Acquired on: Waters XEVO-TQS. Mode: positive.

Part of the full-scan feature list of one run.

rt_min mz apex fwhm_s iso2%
6.64 654.610 1.3e8 24 -
6.64 657.234 1.3e8 22 -
6.64 657.106 1.3e8 22 -
6.64 655.442 1.1e8 27 -
6.64 657.298 1.1e8 22 -
6.64 297.034 1.1e8 8 -
6.64 655.506 1.1e8 20 -
6.64 297.162 1.0e8 8 -
6.64 296.841 1.0e8 8 -
6.64 296.970 1.0e8 8 -
6.64 297.098 9.9e7 8 -
6.64 296.906 9.8e7 8 -
6.64 296.713 9.1e7 8 -
6.64 296.777 9.1e7 8 -
6.64 297.290 9.0e7 8 -
6.64 657.554 8.9e7 24 -
6.64 362.343 8.5e7 22 -
6.64 297.354 8.5e7 8 -
6.64 297.418 8.4e7 8 -
6.64 657.682 8.1e7 20 -
6.64 296.649 7.7e7 8 -
6.64 363.368 7.6e7 22 -
6.64 655.954 6.4e7 20 -
6.64 656.082 5.8e7 20 -
6.64 656.210 5.7e7 20 -
6.64 657.939 4.7e7 18 -
6.64 659.603 2.8e7 18 -
6.64 659.411 2.6e7 18 -
6.64 280.001 2.0e7 31 -
6.68 654.738 1.3e8 22 -
6.68 656.850 1.3e8 22 -
6.68 654.866 1.3e8 27 -
6.68 656.786 1.3e8 27 -
6.68 655.570 1.0e8 33 -
6.68 657.490 9.6e7 18 -
6.68 358.310 8.5e7 22 -
6.68 655.826 8.1e7 20 -
6.68 363.304 7.6e7 22 -
6.68 654.418 7.5e7 20 -
6.68 363.432 6.9e7 20 -
6.68 656.274 6.5e7 20 -
6.68 358.245 4.3e7 20 -
6.68 363.560 3.7e7 18 -
6.68 659.219 3.4e7 18 -
6.68 363.624 3.0e7 18 -
6.68 363.688 2.3e7 18 -
6.68 363.816 1.9e7 16 -
6.68 363.944 1.6e7 16 -
6.71 654.930 1.3e8 24 -
6.71 655.122 1.3e8 27 -
6.71 657.042 1.3e8 22 -
6.71 657.170 1.3e8 22 -
6.71 655.314 1.3e8 20 -
6.71 655.378 1.1e8 27 -
6.71 654.481 1.1e8 20 -
6.71 655.634 1.1e8 20 -
6.71 657.362 1.0e8 27 -
6.71 657.618 9.5e7 20 -
6.71 655.698 8.9e7 33 -
6.71 655.762 8.5e7 18 -
6.71 656.338 8.5e7 20 -
6.71 655.890 7.9e7 20 -
6.71 657.747 7.5e7 18 -
6.71 657.811 6.3e7 18 -
6.71 656.146 5.8e7 20 -
6.71 656.018 5.6e7 20 -
6.71 363.496 5.0e7 20 -
6.71 659.155 3.6e7 18 -
6.75 569.014 1.3e8 10 -
6.75 569.206 1.1e8 8 -
6.75 569.718 6.9e7 8 -
6.75 502.239 6.7e7 12 -
6.75 502.367 6.4e7 12 -
6.75 502.047 6.4e7 12 -
6.75 502.111 6.4e7 14 -
6.75 502.303 6.3e7 14 -
6.75 502.431 6.2e7 12 -
6.75 569.782 5.4e7 8 -
6.75 502.751 4.9e7 12 -
6.75 502.559 4.9e7 14 -
6.75 501.790 4.5e7 14 -
6.75 502.687 4.2e7 14 -
6.75 502.879 3.5e7 14 -
6.75 502.943 3.5e7 14 -
6.75 279.937 2.0e7 29 -
6.78 502.175 6.1e7 12 -
6.78 501.983 5.9e7 14 -
6.78 502.495 5.5e7 14 -
6.78 501.918 5.4e7 14 -
6.78 501.854 5.2e7 12 -
6.78 502.623 5.0e7 14 -
6.78 501.726 4.2e7 14 -
6.78 502.815 4.0e7 14 -
6.78 358.181 2.7e7 16 -
6.78 503.007 2.5e7 10 -
6.81 279.553 6.6e7 20 -
6.81 279.617 6.2e7 20 -
6.81 279.681 4.6e7 20 -
6.81 319.188 4.3e7 14 -
6.81 318.996 4.2e7 18 -
6.81 318.932 4.1e7 18 -
6.81 319.060 4.1e7 18 -
6.81 319.124 4.0e7 18 -
6.81 318.868 3.7e7 14 -
6.81 319.252 3.6e7 18 -
6.81 319.316 3.5e7 14 -
6.81 279.745 3.4e7 24 -
6.81 319.380 3.3e7 14 -
6.81 319.444 3.2e7 14 -
6.81 318.804 3.2e7 14 -
6.81 319.508 2.7e7 14 -
6.81 319.572 2.6e7 14 -
6.81 318.740 2.4e7 18 -
6.81 279.873 2.4e7 29 -
6.81 280.322 2.3e7 16 -
6.81 279.809 2.3e7 31 -
6.81 280.193 2.2e7 29 -
6.81 280.258 2.0e7 12 -
6.81 280.065 1.9e7 31 -
6.81 280.129 1.8e7 29 -
6.85 252.019 1.9e7 10 -
6.88 252.147 1.8e7 8 -
6.92 146.489 5.0e7 12 -
6.98 499.358 1.3e8 8 -
6.98 499.230 1.3e8 12 -
6.98 495.644 1.3e8 8 -
6.98 499.678 1.3e8 10 -
6.98 521.189 1.3e8 8 -
6.98 521.125 1.3e8 10 -
6.98 499.742 1.3e8 10 -
6.98 499.614 1.3e8 10 -
6.98 499.806 1.3e8 14 -
6.98 499.550 1.3e8 10 -
6.98 520.997 1.2e8 8 -
6.98 520.869 1.1e8 8 -
6.98 520.933 1.1e8 8 -
7.02 805.758 1.3e8 8 -
7.02 847.818 1.3e8 6 -
7.02 806.078 1.3e8 8 -
7.02 805.950 1.3e8 8 -
7.02 806.014 1.3e8 8 -
7.05 761.970 1.3e8 8 -
7.05 759.793 1.3e8 8 -
7.05 540.396 1.3e8 6 -
7.05 671.767 1.3e8 6 -
7.05 540.012 1.3e8 6 -
7.09 522.662 1.3e8 12 -
7.09 522.854 1.3e8 10 -
7.09 522.790 1.2e8 10 -
7.12 522.726 1.3e8 10 -
7.12 522.918 1.2e8 10 -
7.12 166.917 4.3e7 16 -
7.15 166.981 4.9e7 18 -
7.15 657.362 4.8e7 24 -
7.15 656.338 4.5e7 24 -
7.15 657.682 4.2e7 16 -
7.15 656.274 4.1e7 22 -
7.15 657.747 3.6e7 18 -
7.15 656.146 3.6e7 22 -
7.19 656.210 3.4e7 16 -
7.22 657.426 4.7e7 24 -
7.26 678.937 1.3e8 6 -
7.26 679.001 1.3e8 6 -
7.29 590.077 1.3e8 8 -
7.29 634.699 1.3e8 8 -
7.29 590.461 1.3e8 8 -
7.29 502.687 1.3e8 10 -
7.29 634.891 1.3e8 8 -
7.29 590.589 1.3e8 8 -
7.29 634.827 1.3e8 8 -
7.29 634.763 1.3e8 8 -
7.29 589.949 1.3e8 8 -
7.29 633.931 1.3e8 8 -
7.29 502.815 1.3e8 10 -
7.29 502.751 1.3e8 10 -
7.29 458.382 1.3e8 8 -
7.29 458.190 1.3e8 8 -
7.29 458.318 1.3e8 8 -
7.29 458.254 1.3e8 8 -
7.29 458.126 1.2e8 8 -
7.29 458.446 1.2e8 8 -
7.29 458.062 1.2e8 8 -
7.29 458.510 1.2e8 8 -
7.29 457.934 1.1e8 8 -
7.29 458.574 1.1e8 8 -
7.29 458.638 1.0e8 8 -
7.29 457.870 9.3e7 8 -
7.29 458.702 8.8e7 8 -
7.29 658.579 4.8e7 16 -
7.29 658.323 4.7e7 12 -
7.29 658.387 4.6e7 14 -
7.29 659.219 3.3e7 10 -
7.32 658.643 5.9e7 16 -
7.32 658.515 5.0e7 16 -
7.32 658.451 5.0e7 16 -
7.32 658.771 4.7e7 16 -
7.32 658.259 4.6e7 12 -
7.32 658.067 4.6e7 16 -
7.32 658.707 4.6e7 16 -
7.32 658.131 4.6e7 14 -
7.32 658.003 4.4e7 14 -
7.32 658.195 4.2e7 14 -
7.32 658.899 4.1e7 14 -
7.32 657.939 3.9e7 16 -
7.32 658.963 3.9e7 12 -
7.32 659.155 3.4e7 12 -
7.36 657.618 4.7e7 22 -
7.36 655.826 4.6e7 24 -
7.36 657.811 4.2e7 18 -
7.36 657.874 4.1e7 18 -
7.36 656.082 3.5e7 16 -
7.39 147.450 3.5e7 20 -
7.43 717.285 4.9e7 8 -
7.49 482.904 1.3e8 10 -
7.49 628.617 7.4e7 14 -
7.49 628.745 6.5e7 14 -
7.49 629.002 6.2e7 12 -
7.49 629.066 5.9e7 14 -
7.49 628.681 5.9e7 18 -
7.49 672.791 5.8e7 14 -
7.49 628.937 5.6e7 14 -
7.49 628.809 5.5e7 12 -
7.49 628.873 5.3e7 14 -
7.49 673.111 5.0e7 18 -
7.49 673.175 4.8e7 18 -
7.53 526.119 1.3e8 8 -
7.53 526.183 1.2e8 6 -
7.53 526.247 1.1e8 6 -
7.53 526.375 9.8e7 6 -
7.53 526.439 9.8e7 14 -
7.53 526.311 9.7e7 6 -
7.53 526.503 8.3e7 14 -
7.53 584.443 8.1e7 12 -
7.53 526.631 8.0e7 14 -
7.53 584.251 7.8e7 16 -
7.53 584.507 7.7e7 12 -
7.53 584.123 7.5e7 10 -
7.53 584.571 7.1e7 10 -
7.53 584.059 6.7e7 12 -
7.53 583.995 6.1e7 10 -
7.53 584.763 5.9e7 10 -
7.53 585.019 5.6e7 8 -
7.53 584.955 5.5e7 8 -
7.53 584.891 5.2e7 10 -
7.56 584.315 7.9e7 16 -
7.56 584.379 7.6e7 12 -
7.56 540.396 7.6e7 12 -
7.56 584.635 7.6e7 12 -
7.56 540.140 7.6e7 10 -
7.56 540.460 7.5e7 12 -
7.56 584.187 7.5e7 18 -
7.56 540.268 7.4e7 12 -
7.56 540.524 7.3e7 10 -
7.56 540.204 7.3e7 10 -
7.56 540.076 7.2e7 10 -
7.56 540.012 6.8e7 10 -
7.56 584.699 6.5e7 10 -
7.56 583.931 5.7e7 10 -
7.56 584.827 5.5e7 10 -
7.60 540.332 7.4e7 12 -
7.60 540.588 6.2e7 12 -
7.60 496.220 6.1e7 10 -
7.60 496.092 6.0e7 8 -
7.63 332.122 1.3e8 8 -
7.63 332.378 1.3e8 8 -
7.63 414.589 1.3e8 8 -
7.63 332.186 1.3e8 8 -
7.63 332.250 1.3e8 8 -
7.63 332.058 1.3e8 8 -
7.63 415.357 1.3e8 8 -
7.63 415.421 1.3e8 8 -
7.63 332.442 1.3e8 8 -
7.63 332.506 1.3e8 8 -
7.63 332.314 1.3e8 8 -
7.63 416.894 1.3e8 6 -
7.63 416.830 1.2e8 8 -
7.63 417.086 1.2e8 8 -
7.63 332.570 1.2e8 6 -
7.63 417.022 1.2e8 8 -
7.63 416.766 1.2e8 8 -
7.73 145.529 6.5e7 61 -
7.73 252.212 4.9e7 22 -
7.73 252.276 4.4e7 22 -
7.73 251.571 3.9e7 22 -
7.73 146.233 3.6e7 18 -
7.77 808.319 8.8e7 37 -
7.77 808.383 8.1e7 33 -
7.77 808.191 8.0e7 37 -
7.77 808.255 8.0e7 33 -
7.77 808.511 7.8e7 29 -
7.77 808.447 7.6e7 33 -
7.77 808.575 7.0e7 29 -
7.77 808.639 6.6e7 29 -
7.77 808.703 6.4e7 29 -
7.77 808.767 6.3e7 27 -
7.77 809.151 6.3e7 12 -
7.77 554.289 6.1e7 10 -
7.77 554.417 5.8e7 8 -
7.77 554.353 5.6e7 10 -
7.77 251.955 5.6e7 22 -
7.77 554.481 5.6e7 10 -
7.77 554.225 5.6e7 10 -
7.77 252.019 5.6e7 22 -
7.77 554.545 5.6e7 10 -
7.77 808.895 5.4e7 10 -
7.77 252.147 5.3e7 22 -
7.77 252.083 5.3e7 22 -
7.77 554.161 5.2e7 8 -
7.77 554.033 4.9e7 10 -
7.77 554.097 4.7e7 10 -
7.77 788.729 3.9e7 8 -
7.77 788.601 3.9e7 8 -
7.77 145.593 3.5e7 18 -
7.80 744.300 4.4e7 12 -
7.80 744.108 4.3e7 16 -
7.80 510.306 4.2e7 10 -
7.80 510.434 4.1e7 8 -
7.83 700.191 1.3e8 10 -
7.83 700.127 1.3e8 10 -
7.83 700.063 1.3e8 10 -
7.83 700.448 1.3e8 8 -
7.83 700.512 1.3e8 8 -
7.83 655.634 1.3e8 88 -
7.83 700.576 1.3e8 10 -
7.83 655.826 1.3e8 59 -
7.83 700.640 1.2e8 8 -
7.83 700.768 1.2e8 8 -
7.83 700.832 1.2e8 8 -
7.83 655.890 1.2e8 57 -
7.83 700.896 1.2e8 8 -
7.83 655.762 1.2e8 57 -
7.83 700.704 1.1e8 8 -
7.83 655.698 1.1e8 57 -
7.83 701.024 1.1e8 8 -
7.83 701.152 9.7e7 8 -
7.90 848.458 5.6e7 61 -
7.90 848.138 5.1e7 37 -
7.90 848.586 5.0e7 35 -
7.90 848.714 4.5e7 27 -
7.90 848.010 4.4e7 37 -
7.90 847.946 4.3e7 18 -
7.90 848.778 4.3e7 27 -
7.90 849.226 3.9e7 12 -
7.94 716.708 5.6e7 22 -
7.94 848.202 5.4e7 43 -
7.94 717.028 5.4e7 31 -
7.94 716.964 5.2e7 22 -
7.94 717.093 5.1e7 27 -
7.94 716.772 5.0e7 22 -
7.94 716.836 4.9e7 29 -
7.94 717.156 4.9e7 10 -
7.94 848.650 4.8e7 35 -
7.94 716.900 4.5e7 22 -
7.94 612.228 4.4e7 10 -
7.94 144.312 4.4e7 20 -
7.94 612.164 4.3e7 12 -
7.94 717.285 4.1e7 14 -
7.94 612.292 3.9e7 10 -
7.94 612.036 3.9e7 8 -
7.97 672.471 5.9e7 18 -
7.97 146.361 5.7e7 22 -
7.97 672.023 5.5e7 18 -
7.97 251.891 5.4e7 22 -
7.97 672.087 5.4e7 27 -
7.97 672.535 5.4e7 18 -
7.97 358.245 5.3e7 45 -
7.97 672.599 5.1e7 18 -
7.97 715.940 4.9e7 41 -
7.97 251.635 4.4e7 22 -
7.97 612.420 4.2e7 8 -
7.97 145.721 3.9e7 20 -
7.97 146.105 3.7e7 10 -
8.04 369.450 1.3e8 6 -
8.04 369.322 1.3e8 6 -
8.04 368.938 1.2e8 8 -
8.04 369.002 1.1e8 6 -
8.04 368.874 9.0e7 8 -
8.11 848.266 5.5e7 63 -
8.11 848.522 5.2e7 37 -
8.14 552.432 1.3e8 8 -
8.14 552.048 1.3e8 12 -
8.14 759.025 1.3e8 73 -
8.14 552.176 1.3e8 8 -
8.14 552.240 1.3e8 8 -
8.14 759.281 1.3e8 69 -
8.14 551.984 1.3e8 10 -
8.14 807.103 1.3e8 65 -
8.14 551.920 1.2e8 10 -
8.14 551.856 1.2e8 8 -
8.14 759.857 1.1e8 88 -
8.14 759.729 9.4e7 47 -
8.14 759.665 9.1e7 47 -
8.14 808.127 8.3e7 57 -
8.14 808.063 8.3e7 37 -
8.14 805.886 7.1e7 53 -
8.14 807.999 6.9e7 35 -
8.14 807.679 6.9e7 47 -
8.14 757.872 6.3e7 20 -
8.14 761.393 6.2e7 53 -
8.14 807.743 6.2e7 14 -
